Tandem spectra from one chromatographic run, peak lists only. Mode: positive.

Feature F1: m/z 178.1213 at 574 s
strong (>30%): 178.1196
medium (5-30%): 91.0470 119.0474 124.9366 135.9285 167.0187

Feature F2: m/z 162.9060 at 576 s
strong (>30%): 91.0513 162.9082
medium (5-30%): 105.0297

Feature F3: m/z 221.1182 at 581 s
strong (>30%): 131.0005 175.0983 221.1188
medium (5-30%): 81.0681 93.0668 98.9769 135.0418 142.9776 146.1121 149.0127 149.0765 150.0612 160.0446 173.9708 178.1233 179.1166 205.0511 211.9385

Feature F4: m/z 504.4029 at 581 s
strong (>30%): 504.4054
medium (5-30%): 85.0263 109.0695 110.1041 149.0123 184.0681 228.8998 250.8956 285.8430 365.1089 367.1967 415.1836 433.1892 459.1984 492.2971 495.3285 501.2156 501.2837

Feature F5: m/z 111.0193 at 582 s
strong (>30%): 78.9988 87.0050 88.0034 97.0097 99.0137 100.0106 109.0139
medium (5-30%): 89.0006 96.0083 97.9964 101.0074 107.9913 111.0194

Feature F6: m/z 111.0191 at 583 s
strong (>30%): 87.0017 88.0040 97.0097
medium (5-30%): 77.9981 78.9968 92.0049 96.0071 98.0037 98.9480 100.0123 106.0140 108.0147 109.0196

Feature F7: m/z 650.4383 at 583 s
strong (>30%): 184.0716 650.4413
medium (5-30%): 185.0688
weak (<5%): 106.9231 124.9990 166.0638 410.2623 410.7490 599.8924

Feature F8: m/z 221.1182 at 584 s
strong (>30%): 221.1176
medium (5-30%): 79.0534 91.0521 93.0670 95.0815 112.9904 130.0477 130.9979 131.0832 139.0251 149.0114 167.0227 177.1644
weak (<5%): 145.0575 159.1206 160.0346 178.9757 181.9832

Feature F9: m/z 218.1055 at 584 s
strong (>30%): 79.0536 81.0728 93.0688 95.0831 115.0922 117.0724 125.0187 130.9992 133.0609 134.9723 143.0884 149.0102 166.9845 168.0619 176.9773 189.0119 194.0001 206.1283

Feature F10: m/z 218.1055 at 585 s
strong (>30%): 81.0667 98.9778 130.9962 161.1285 164.9815 185.1285 189.0718 197.1161 218.1034
medium (5-30%): 95.0821 100.9913 105.0696 107.0836 131.0829 134.1072 149.0125 174.9773 187.0043

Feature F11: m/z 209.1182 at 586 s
strong (>30%): 149.0107 209.1200
medium (5-30%): 91.0531 98.9706 105.0678 117.0673 125.9826 131.0021 149.0595 150.0667 163.0964 167.0208 167.0855 168.0039 172.0974 181.1120 186.1143 192.1028

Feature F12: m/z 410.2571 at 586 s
strong (>30%): 221.1214 367.1884 410.2567
medium (5-30%): 98.0216 107.0873 110.1109 132.0068 157.0664 165.1301 167.0391 202.0710 211.1322 249.0941 261.2372 263.1297 335.1637 345.1999 400.2400

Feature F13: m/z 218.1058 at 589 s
strong (>30%): 82.0810 93.0697 97.0985 105.0450 105.0677 116.9613 117.0665 124.1214 130.9984 153.9912 163.9871 166.9851 169.0011 175.9913 191.0310 203.1795 209.1014 218.1085

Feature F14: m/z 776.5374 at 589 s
strong (>30%): 398.2570 401.2655
medium (5-30%): 209.1188 343.1940 398.7599 399.2614 402.2689 587.3976 587.8997 588.3990

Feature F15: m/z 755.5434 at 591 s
strong (>30%): 401.2664
medium (5-30%): 377.2657 378.2676 386.2583 398.2570 402.2686 575.3978 575.8987
weak (<5%): 184.0730 386.7574 398.7579 403.2702 563.4001 563.9043 576.4024

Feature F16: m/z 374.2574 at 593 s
strong (>30%): 374.2576
medium (5-30%): 81.0677 130.9980 149.0121 197.1225 263.2359 319.1949 337.2064
weak (<5%): 93.0679 116.0750 119.0841 149.1340 206.1206 209.1208 264.2453 337.2770 338.2034 372.3017

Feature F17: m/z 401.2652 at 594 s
strong (>30%): 399.2725 399.3096 401.2673
medium (5-30%): 85.0277 109.0623 133.1061 162.1157 184.0756 257.1830 292.6953 307.1871 341.1758 359.1514 360.1913 370.2349 383.2923 384.3245 399.1526

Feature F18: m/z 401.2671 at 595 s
strong (>30%): 399.3089 401.2662
medium (5-30%): 85.0285 153.9843 162.0332 184.0750 197.8563 203.0111 260.1351 289.2161 311.9340 319.1882 331.9814 341.1753 343.1368 384.2284 387.2329 392.7572

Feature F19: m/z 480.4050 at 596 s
strong (>30%): 480.4059
medium (5-30%): 85.0272 184.0739 184.8967 266.0349 347.0061 381.2728 428.3289 433.7619 477.8073
weak (<5%): 301.9852 319.3065 341.3053 349.0303 388.3257 396.2253 438.9178 476.9925

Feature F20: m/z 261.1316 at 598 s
strong (>30%): 261.1299
medium (5-30%): 115.0391 120.9655 135.0030 174.1029 181.0182 203.0722 233.0554 243.0384 245.0572
weak (<5%): 210.9677

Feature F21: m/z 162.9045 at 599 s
strong (>30%): 98.9794 151.0152

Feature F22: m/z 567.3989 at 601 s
strong (>30%): 423.3612 427.2802
medium (5-30%): 105.0678 119.0858 145.0447 146.1073 189.1600 202.1632 203.1770 209.0927 229.1952 230.9668 263.2483 290.3491 385.2687 405.3412 424.3609 428.2834

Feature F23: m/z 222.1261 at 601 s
strong (>30%): 222.1255
medium (5-30%): 91.0520 130.9999 131.0798 133.0984 144.0774 148.0649 149.0126 158.9656 164.0405 167.0195 175.0857 176.0312 180.9654 189.0388 190.9187 191.0901 212.1246

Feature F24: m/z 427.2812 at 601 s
strong (>30%): 427.2834
medium (5-30%): 125.0052 184.0760 369.2097 392.7546 424.7814 425.2829 425.3473 425.7755
weak (<5%): 85.0257 165.0902 176.1550 185.0840 277.1787 320.9292 350.9070 392.3170 425.2084

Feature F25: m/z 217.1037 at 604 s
strong (>30%): 217.1035
medium (5-30%): 98.9732 99.0544 132.9574 133.0612 133.9678 135.9236 151.9364 161.0953 165.0174 167.9969 174.9509 176.9798 189.1112 196.8651

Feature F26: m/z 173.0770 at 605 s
strong (>30%): 173.0774
medium (5-30%): 84.9329 97.9373 116.9295 130.0614 131.9260 133.9260 150.8909
weak (<5%): 166.9850

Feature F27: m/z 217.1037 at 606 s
strong (>30%): 217.1020
medium (5-30%): 80.9439 130.9984 132.9562 133.9265 135.9201 142.9556 151.9399 174.1050 174.9611 185.1186 187.9939 192.9983 197.0700
weak (<5%): 146.9940 153.9362 209.0967 212.8758

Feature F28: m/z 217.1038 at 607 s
strong (>30%): 217.1037
medium (5-30%): 90.9768 98.9812 99.9348 116.9710 133.9281 137.9602 150.9713 151.9388 153.8920 174.9496 177.0008 193.1273 200.1199
weak (<5%): 134.0728 140.0034 174.9846 178.7849

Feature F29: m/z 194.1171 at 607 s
strong (>30%): 194.1182
medium (5-30%): 89.0574 125.9847 132.9834 135.0205 135.0405 149.0424 181.9755
weak (<5%): 82.9416 165.0059

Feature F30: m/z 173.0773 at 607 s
strong (>30%): 173.0771
medium (5-30%): 92.9003 130.0608 130.9652 133.9269 134.0964
weak (<5%): 132.9587 167.9552

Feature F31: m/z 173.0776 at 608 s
strong (>30%): 173.0780
medium (5-30%): 130.9449 133.9293 154.9637
weak (<5%): 113.9415 144.9812 149.9328

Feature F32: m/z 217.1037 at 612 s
strong (>30%): 217.1023
medium (5-30%): 80.9434 100.9667 128.9825 133.9283 139.8877 143.0005 155.0006 164.9861 181.0252 193.9726 210.9812

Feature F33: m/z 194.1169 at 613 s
strong (>30%): 135.0421 194.1184
medium (5-30%): 113.9370 115.0938 130.9988 136.0436 150.0981 151.9334 153.9358 167.9335 174.9548 188.0211
weak (<5%): 192.0323

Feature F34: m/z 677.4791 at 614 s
strong (>30%): 184.0723 677.4830
medium (5-30%): 353.2618 479.2308 569.5833 674.5240 675.3708
weak (<5%): 125.0009 141.9696 157.0180 183.9943 297.1326 340.0762 349.2143 511.5995 512.4355 515.8328 657.8424

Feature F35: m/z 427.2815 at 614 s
strong (>30%): 427.2813
medium (5-30%): 184.0728 221.0103 257.9905 315.1186 367.1965 393.3511 425.2791 425.3204
weak (<5%): 137.1322 209.0467 210.0152 235.9162 242.0484 367.3065 368.1893 384.2847 420.0345

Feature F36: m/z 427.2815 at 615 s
strong (>30%): 427.2835
medium (5-30%): 123.1188 134.9999 198.9989 202.1769 211.0285 222.0968 253.0338 261.1417 292.9984 297.0969 301.1318 315.0882 367.1929 385.1654 415.2845 425.1454 425.2858

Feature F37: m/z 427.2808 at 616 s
strong (>30%): 367.1947 385.1660 427.2805
medium (5-30%): 85.0282 140.9946 188.9932 192.9994 201.0003 212.0249 213.0051 241.9705 255.0845 289.2268 332.0939 368.1970 369.2009 388.1624 425.2198

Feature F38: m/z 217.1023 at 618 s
strong (>30%): 133.9278 217.1019
medium (5-30%): 94.8992 106.9361 132.9563 134.0259 134.1787 148.9328 156.0486 157.9571 158.1551 174.9472 185.0074 201.0674 209.7722

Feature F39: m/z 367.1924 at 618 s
strong (>30%): 367.1970
medium (5-30%): 115.0522 195.0975 209.0743 215.8844 233.0654 278.7977 306.9156 308.8584 310.2758 329.1065 329.2397 365.1302 365.1987 365.2695

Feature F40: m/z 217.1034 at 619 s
strong (>30%): 217.1027
medium (5-30%): 95.0782 133.9247 151.9426 156.0705 174.9501 174.9695 176.9530 201.1645
weak (<5%): 130.9933 133.9680 177.9799

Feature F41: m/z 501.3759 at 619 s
strong (>30%): 501.3767
medium (5-30%): 184.0732
weak (<5%): 77.0033 137.0586 184.8835 284.1659 329.9764 351.7098 361.2687 362.2831 363.8285 391.7762 406.2774 415.1833 427.9972 482.1054 485.2806 499.1556

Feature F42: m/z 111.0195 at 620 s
strong (>30%): 78.9986 97.0069 100.0129
medium (5-30%): 74.9339 79.0175 79.9949 82.9961 86.9933 88.0042 89.0005 91.0078 92.9985 97.9854 97.9979 99.0119 106.0110 109.0206
weak (<5%): 109.1446

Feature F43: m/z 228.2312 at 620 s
strong (>30%): 228.2297
medium (5-30%): 97.1002 119.9717 132.9540 140.0069 141.0072 145.9535 187.9854 190.0327 200.1178 212.1408 219.1316
weak (<5%): 112.0562 137.9651 163.9729 187.9554 204.8967

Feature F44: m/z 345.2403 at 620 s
strong (>30%): 345.2396
medium (5-30%): 80.9483 95.0855 100.0471 127.0724 135.9062 168.0276 183.8649 203.1152 247.0625 247.2365 254.9138 281.8958 283.2151 287.2353 324.1656 332.8190 343.1993

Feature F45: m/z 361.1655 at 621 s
strong (>30%): 361.1694
medium (5-30%): 140.9943 151.0945 157.0154 171.0019 179.0433 184.9894 185.0217 193.0122 203.0195 204.0212 211.0305 223.0216 225.0380 249.0351 251.0509 252.0622 343.1982

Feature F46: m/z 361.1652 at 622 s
strong (>30%): 151.0915 185.0090 211.0241 223.0225 229.0363 361.1628
medium (5-30%): 144.9941 153.0162 154.9990 164.9943 189.0076 195.0018 195.0692 199.0010 233.0826 241.0413 265.0746 359.1644

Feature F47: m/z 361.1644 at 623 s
strong (>30%): 151.0931 266.0718 361.1653
medium (5-30%): 140.9871 149.1314 167.0098 167.0344 174.0307 179.0016 184.9859 213.0134 219.0128 229.0310 231.0295 321.1480 343.1862 343.2459 345.1979

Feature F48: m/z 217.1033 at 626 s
strong (>30%): 217.1035
medium (5-30%): 167.0205 176.9543 207.1331
weak (<5%): 116.0287 133.9314 133.9606 134.9253 174.8535 175.0329

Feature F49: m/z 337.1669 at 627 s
strong (>30%): 199.0026 337.1673
medium (5-30%): 83.0847 150.9933 153.0247 154.9911 165.0023 169.0062 174.9955 189.0008 191.0376 200.0024 205.0161 211.0212 212.9573 213.0152 225.0391 335.2151

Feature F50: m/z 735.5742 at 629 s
strong (>30%): 184.0710 379.2822 380.2859
medium (5-30%): 185.0693 254.1411 269.0782 379.2412 592.3946 732.6125 733.5606 735.5682
weak (<5%): 171.0642 172.0613 209.0578 465.2775 591.9293 599.1860 732.5627

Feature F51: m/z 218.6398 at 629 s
strong (>30%): 207.1308 217.1035
medium (5-30%): 80.9422 81.0669 118.0876 130.9999 135.9196 151.1438 158.0819 201.1153 217.0512
weak (<5%): 134.8871 178.9984 185.0347 191.1269

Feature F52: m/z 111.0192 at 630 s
strong (>30%): 88.0029 97.0088
medium (5-30%): 78.9984 79.9955 83.9973 87.0049 93.0017 98.0004 98.8666 99.0191 100.0146 106.0132 107.0063 109.0161 111.0188

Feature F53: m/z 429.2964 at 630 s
strong (>30%): 429.2988
medium (5-30%): 427.3033
weak (<5%): 85.0333 128.0611 137.0926 170.9853 176.9983 275.0919 283.1244 335.1281 361.2366 376.2283 390.9075 413.3438 426.2939 426.7920 427.2464 427.3438

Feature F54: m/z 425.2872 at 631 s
strong (>30%): 425.2857
weak (<5%): 107.0467 157.1026 173.1329 196.1243 212.0254 222.0881 225.0396 229.0494 257.0563 277.1697 292.9897 301.1382 381.7807 382.7543 387.1725 407.3289 423.1945

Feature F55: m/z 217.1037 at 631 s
strong (>30%): 217.1022
medium (5-30%): 133.9302 135.9221 143.0677 213.1418
weak (<5%): 101.0589 159.1110 174.9613 177.1094 215.0343

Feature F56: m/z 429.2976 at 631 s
strong (>30%): 369.2114 427.2935 429.2935
medium (5-30%): 83.0977 85.0274 95.0847 180.1864 184.8796 184.9820 189.0104 282.9125 388.1916 388.2213 389.2718 411.2509 426.2983 427.2380 427.3562

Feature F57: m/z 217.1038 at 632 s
strong (>30%): 217.1039
medium (5-30%): 151.9368 174.9578 192.9716
weak (<5%): 80.9481 136.9492 156.8842 171.0360 176.9600 191.9944 194.9709

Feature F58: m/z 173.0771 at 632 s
strong (>30%): 173.0777
medium (5-30%): 113.9362 114.0870 128.0882

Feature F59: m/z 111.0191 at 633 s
strong (>30%): 78.9985 88.0025 97.0099 109.0151
medium (5-30%): 77.9995 79.0305 88.0854 89.0013 91.0046 100.0100 101.0101 106.0113

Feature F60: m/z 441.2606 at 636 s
strong (>30%): 441.2637
medium (5-30%): 130.0772 140.0673 155.0872 162.9026 165.1601 179.9562 184.0727 184.8860 337.1998 351.1601 390.2135 404.8248 410.7580 412.2723 415.2021 418.2088 439.7603

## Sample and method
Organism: Mus musculus
Instrument: maXis
Preparation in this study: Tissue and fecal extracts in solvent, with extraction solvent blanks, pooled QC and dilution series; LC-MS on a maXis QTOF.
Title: CalTech murine model autism study
Repository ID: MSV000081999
